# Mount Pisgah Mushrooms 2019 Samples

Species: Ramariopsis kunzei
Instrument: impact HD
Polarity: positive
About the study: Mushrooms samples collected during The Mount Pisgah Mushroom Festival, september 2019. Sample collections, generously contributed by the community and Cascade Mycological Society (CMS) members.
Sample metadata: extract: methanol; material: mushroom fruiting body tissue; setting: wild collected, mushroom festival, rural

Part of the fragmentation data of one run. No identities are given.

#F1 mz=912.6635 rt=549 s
912.6616/100%, 910.6656/8%, 909.6726/8%, 741.4443/5%, 742.4569/3%, 293.1958/2%, 909.7857/2%, 601.4814/2%, 609.4213/1%, 604.4410/1%, 599.5004/1%, 763.4232/1%, 608.4240/1%, 743.4614/1%, 461.2015/1%, 575.5003/1%, 786.5601/1%, 602.4440/1%, 908.6962/1%, 894.6466/1%, 462.2168/1%, 848.6571/1%, 892.5834/1%, 297.1788/1%, 909.5663/1%, 910.5641/1%, 324.2021/1%, 787.5484/1%

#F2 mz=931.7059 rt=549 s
931.7044/100%, 929.6924/6%, 317.1993/6%, 637.4828/4%, 651.4650/4%, 928.7281/3%, 635.4645/3%, 927.7277/3%, 636.4719/3%, 318.1980/2%, 638.4858/2%, 653.4772/1%, 652.4663/1%, 319.2132/1%, 277.2027/1%, 293.2031/1%, 929.5931/1%, 583.4037/1%, 525.3717/1%, 261.2018/1%, 336.1139/1%, 179.1228/1%, 613.4846/1%, 597.4741/1%, 639.4883/1%, 910.6677/1%, 283.8639/1%, 916.7184/1%

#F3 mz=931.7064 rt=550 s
931.7068/100%, 317.2004/7%, 637.4774/5%, 635.4628/5%, 929.6862/5%, 651.4646/3%, 928.7263/3%, 927.7279/2%, 652.4672/2%, 319.2096/2%, 638.4781/2%, 653.4791/2%, 928.6577/1%, 318.2012/1%, 599.5077/1%, 636.4782/1%, 613.4902/1%, 226.9355/1%, 163.9910/1%, 337.2649/1%, 614.4828/1%, 277.2055/1%, 293.1975/1%, 161.1123/1%, 568.4281/1%, 93.0441/1%, 763.4243/1%, 301.2016/1%

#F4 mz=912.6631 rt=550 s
912.6620/100%, 910.6621/9%, 909.6724/6%, 741.4432/5%, 602.4434/2%, 293.2039/2%, 742.4484/2%, 786.5518/2%, 599.5040/1%, 604.4473/1%, 910.7678/1%, 608.4289/1%, 908.7719/1%, 629.4330/1%, 910.5395/1%, 184.0562/1%, 601.4761/1%, 908.6954/1%, 784.4812/1%, 787.5764/1%, 326.0462/1%, 743.4531/1%, 788.5745/1%, 848.6846/1%, 910.8651/1%, 621.4521/1%, 461.1985/1%, 892.6592/1%

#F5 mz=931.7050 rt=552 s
931.7077/100%, 317.1974/6%, 637.4822/5%, 929.6952/5%, 651.4587/4%, 635.4681/4%, 928.7303/3%, 636.4669/2%, 638.4818/2%, 927.7458/2%, 652.4612/1%, 762.5128/1%, 293.2002/1%, 653.4793/1%, 163.9898/1%, 319.2159/1%, 547.4720/1%, 599.4996/1%, 929.6152/1%, 318.2024/1%, 179.1256/1%, 763.4243/1%, 248.8473/1%, 621.4845/1%, 290.0266/1%, 929.8166/1%, 336.1140/1%, 602.4445/1%

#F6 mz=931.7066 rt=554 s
931.7063/100%, 317.1996/7%, 637.4756/5%, 651.4618/4%, 635.4684/4%, 929.7032/3%, 928.7417/3%, 762.5069/3%, 638.4831/2%, 293.2003/2%, 927.7338/2%, 636.4692/2%, 652.4650/2%, 318.2020/2%, 763.5088/2%, 653.4730/2%, 277.2036/1%, 163.9881/1%, 597.4946/1%, 784.4766/1%, 621.4865/1%, 928.6582/1%, 120.9415/1%, 719.4692/1%, 525.3835/1%, 732.4550/1%, 319.2111/1%, 547.4673/1%

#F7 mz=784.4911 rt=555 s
784.4887/100%, 184.0553/14%, 439.2168/10%, 504.2433/9%, 325.2032/8%, 167.9605/7%, 601.5189/4%, 185.9723/4%, 505.2473/4%, 440.2208/3%, 461.1997/2%, 741.4493/2%, 720.4559/2%, 742.4493/2%, 599.5075/2%, 185.0589/2%, 482.2564/1%, 326.2076/1%, 602.5235/1%, 522.4814/1%, 207.9823/1%, 597.4854/1%, 575.4984/1%, 348.2473/1%, 721.4684/1%, 293.1966/1%, 782.5771/1%, 124.9147/1%

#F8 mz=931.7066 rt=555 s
931.7054/100%, 762.5064/11%, 317.1976/9%, 763.5107/8%, 784.4882/7%, 635.4679/6%, 651.4625/6%, 163.9879/6%, 929.6936/5%, 637.4739/5%, 621.4846/4%, 226.9359/4%, 928.7374/4%, 732.4527/4%, 599.4998/3%, 719.4650/3%, 370.0462/3%, 652.4679/3%, 720.4603/3%, 785.4893/2%, 927.7213/2%, 318.2033/2%, 120.9392/2%, 928.6757/2%, 295.2114/2%, 800.4518/2%, 763.4267/2%, 764.5204/2%

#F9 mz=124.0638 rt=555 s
124.0639/100%, 83.0335/22%, 122.0733/12%, 84.0383/7%, 107.0442/4%, 121.0571/4%

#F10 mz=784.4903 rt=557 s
784.4904/100%, 184.0550/96%, 439.2173/9%, 599.5032/9%, 325.2039/8%, 601.5163/8%, 504.2431/8%, 167.9597/7%, 782.5760/5%, 185.0577/5%, 185.9719/4%, 741.4435/4%, 598.4877/3%, 600.5067/3%, 522.4878/3%, 440.2198/3%, 293.1964/3%, 461.2017/3%, 505.2467/2%

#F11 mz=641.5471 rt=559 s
115.0625/100%, 641.5452/74%, 383.3207/63%, 365.3090/61%, 366.2992/34%, 268.2522/19%, 367.2940/19%, 347.2974/19%, 116.0463/18%, 384.3200/14%, 624.5936/14%, 250.2399/10%, 116.0660/9%, 286.2636/8%, 131.0582/8%, 401.3272/7%, 133.0764/7%, 269.2544/7%, 159.0552/7%, 606.5806/7%, 319.3033/6%, 141.0432/6%, 625.6014/6%, 293.2005/5%, 238.2383/5%, 70.0355/5%, 348.2937/5%, 233.2097/5%

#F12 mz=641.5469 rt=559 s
115.0621/100%, 365.3074/58%, 641.5480/55%, 383.3192/46%, 366.2976/31%, 268.2510/21%, 347.2976/16%, 116.0466/16%, 384.3240/11%, 250.2402/10%, 159.0562/9%, 367.3006/7%, 70.0359/7%, 624.5942/7%, 251.2226/6%, 401.3312/6%, 133.0742/6%, 293.2029/5%, 116.0658/5%, 131.0587/5%, 184.0559/5%, 286.2627/5%, 230.0816/4%, 606.5859/4%, 114.0307/4%, 109.0753/3%, 81.0418/3%, 238.2373/3%

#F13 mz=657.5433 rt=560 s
131.0592/100%, 381.3040/86%, 399.3154/53%, 657.5407/34%, 114.0312/20%, 382.3062/19%, 400.3189/12%, 363.2921/9%, 85.0498/7%, 184.0559/7%, 639.5240/7%, 149.0713/6%, 293.1950/6%, 251.2233/6%, 246.0766/5%, 417.3289/5%, 530.4876/5%, 97.0768/4%, 640.5303/4%, 377.3029/4%, 132.0610/4%, 521.4557/4%, 561.4860/4%, 83.0583/4%, 233.2091/4%, 230.0814/4%, 132.0443/4%, 383.3090/3%

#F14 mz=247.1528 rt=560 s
124.0636/100%, 148.0663/23%, 125.0662/11%, 135.9464/8%, 133.9523/6%, 107.0350/5%, 117.9417/5%, 137.9454/5%, 145.9423/4%, 165.0945/4%, 97.0527/4%, 116.9424/4%, 118.9460/4%

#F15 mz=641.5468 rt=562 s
115.0625/100%, 365.3072/59%, 641.5468/59%, 383.3196/49%, 366.2965/36%, 347.2979/15%, 116.0466/15%, 159.0562/12%, 268.2510/11%, 384.3212/10%, 367.2940/8%, 70.0369/8%, 293.2010/8%, 184.0559/7%, 251.2239/7%, 133.0779/6%, 401.3334/6%, 625.5967/6%, 250.2393/6%, 624.5857/5%, 286.2619/5%, 230.0796/4%, 118.0627/4%, 131.0587/4%, 116.0670/4%, 121.0759/4%, 83.0569/4%, 348.3020/4%

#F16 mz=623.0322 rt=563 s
623.0305/100%, 540.0033/76%, 477.9857/29%, 558.0157/23%, 475.9877/17%, 393.9640/14%, 455.9842/13%, 541.0042/10%, 415.9671/10%, 331.9441/10%, 413.9730/9%, 351.9507/6%, 457.9788/6%, 289.9315/5%, 184.0559/5%, 290.9156/4%, 353.9452/4%

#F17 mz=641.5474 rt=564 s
115.0623/100%, 641.5473/78%, 365.3102/67%, 383.3213/55%, 366.2974/41%, 347.2971/26%, 293.1978/20%, 384.3211/20%, 159.0573/15%, 184.0555/14%, 624.6010/13%, 268.2462/12%, 116.0484/12%, 141.0428/11%, 286.2639/10%, 348.3006/9%, 251.2235/8%, 401.3350/8%, 230.0780/7%, 223.1180/6%, 131.0598/6%, 133.0748/6%, 367.2993/5%, 606.5808/5%, 233.2106/5%, 250.2347/4%, 137.1140/4%, 204.0802/4%

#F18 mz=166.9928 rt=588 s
84.9326/100%, 120.0564/24%, 103.0290/15%, 102.9464/11%, 126.9484/8%, 83.9010/6%, 90.8758/6%

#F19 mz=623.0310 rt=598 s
623.0309/100%, 540.0040/77%, 558.0145/25%, 477.9856/25%, 475.9886/19%, 455.9830/16%, 393.9637/14%, 413.9702/13%, 415.9670/11%, 331.9445/10%, 541.0076/8%, 351.9505/6%, 289.9323/5%, 291.9248/5%, 457.9781/4%, 269.9244/4%, 333.9408/4%, 559.0184/4%, 290.9166/3%, 478.9868/3%

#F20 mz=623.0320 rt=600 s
623.0323/100%, 540.0037/76%, 477.9859/27%, 558.0164/25%, 475.9904/14%, 393.9647/13%, 455.9819/12%, 415.9659/10%, 331.9462/9%, 413.9711/9%, 541.0062/8%, 351.9530/6%, 289.9311/5%, 457.9773/5%, 269.9247/4%, 395.9591/4%

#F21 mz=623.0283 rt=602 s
623.0282/100%, 540.0007/90%, 477.9822/33%, 558.0125/29%, 475.9861/23%, 393.9603/17%, 455.9797/15%, 415.9635/14%, 541.0038/10%, 413.9671/9%, 331.9421/8%, 289.9312/6%, 351.9488/6%, 457.9751/5%, 395.9560/5%, 291.9251/4%
